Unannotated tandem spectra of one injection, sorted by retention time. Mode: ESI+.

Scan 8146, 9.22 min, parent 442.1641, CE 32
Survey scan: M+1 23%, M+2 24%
DOMINANT (40-100%)	297.051,382.143,410.140
INTERMEDIATE (10-40%)	84.937,89.061,156.108,269.056,287.070,364.138,392.155,398.228,428.148

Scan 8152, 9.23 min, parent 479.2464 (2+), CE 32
DOMINANT (40-100%)	479.247
INTERMEDIATE (10-40%)	935.505
MINOR (0-10%)	89.060,103.937,119.801,133.086,433.187,935.934,936.501

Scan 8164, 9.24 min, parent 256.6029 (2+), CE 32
DOMINANT (40-100%)	131.086,145.101,157.102,159.117,229.075,239.182,242.929,243.050
INTERMEDIATE (10-40%)	95.086,143.086,169.102,171.117,173.132,183.117,187.087,197.135,199.149,211.064

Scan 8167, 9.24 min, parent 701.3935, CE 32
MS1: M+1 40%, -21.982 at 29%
DOMINANT (40-100%)	701.393
MINOR (0-10%)	77.928,84.044,86.097,100.934,110.071,302.759

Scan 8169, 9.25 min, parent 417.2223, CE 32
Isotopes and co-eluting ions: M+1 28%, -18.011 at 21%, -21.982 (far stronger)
DOMINANT (40-100%)	417.223
MINOR (0-10%)	355.191,373.197,399.218

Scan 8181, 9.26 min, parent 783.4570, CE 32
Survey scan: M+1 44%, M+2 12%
DOMINANT (40-100%)	411.205
INTERMEDIATE (10-40%)	349.169,357.174,375.185,393.195
MINOR (0-10%)	331.158

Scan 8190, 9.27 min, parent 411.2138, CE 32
DOMINANT (40-100%)	349.169,357.174,375.184,393.195
INTERMEDIATE (10-40%)	331.158
MINOR (0-10%)	287.132,313.148,339.161,367.171

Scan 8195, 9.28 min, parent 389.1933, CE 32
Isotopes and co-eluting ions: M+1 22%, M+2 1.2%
DOMINANT (40-100%)	389.193
MINOR (0-10%)	371.183

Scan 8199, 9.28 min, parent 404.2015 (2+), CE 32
DOMINANT (40-100%)	404.202
MINOR (0-10%)	101.042,785.416,786.427

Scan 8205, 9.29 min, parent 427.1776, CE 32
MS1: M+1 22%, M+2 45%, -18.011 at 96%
DOMINANT (40-100%)	347.129,365.139,373.148,391.156,409.159
INTERMEDIATE (10-40%)	84.082,251.060,337.131,395.132
MINOR (0-10%)	56.996

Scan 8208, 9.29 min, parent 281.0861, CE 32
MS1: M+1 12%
DOMINANT (40-100%)	267.071
INTERMEDIATE (10-40%)	249.060
MINOR (0-10%)	119.085,130.982,217.033,235.044

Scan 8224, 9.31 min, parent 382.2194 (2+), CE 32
DOMINANT (40-100%)	89.060,133.086
INTERMEDIATE (10-40%)	69.034,87.044,99.044,111.044,122.065,155.071,177.113,229.075,741.390
MINOR (0-10%)	131.071,144.077,166.090,173.080,199.098,219.120,742.384

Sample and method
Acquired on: Thermo Q Exactive HF-X Orbitrap
Sample: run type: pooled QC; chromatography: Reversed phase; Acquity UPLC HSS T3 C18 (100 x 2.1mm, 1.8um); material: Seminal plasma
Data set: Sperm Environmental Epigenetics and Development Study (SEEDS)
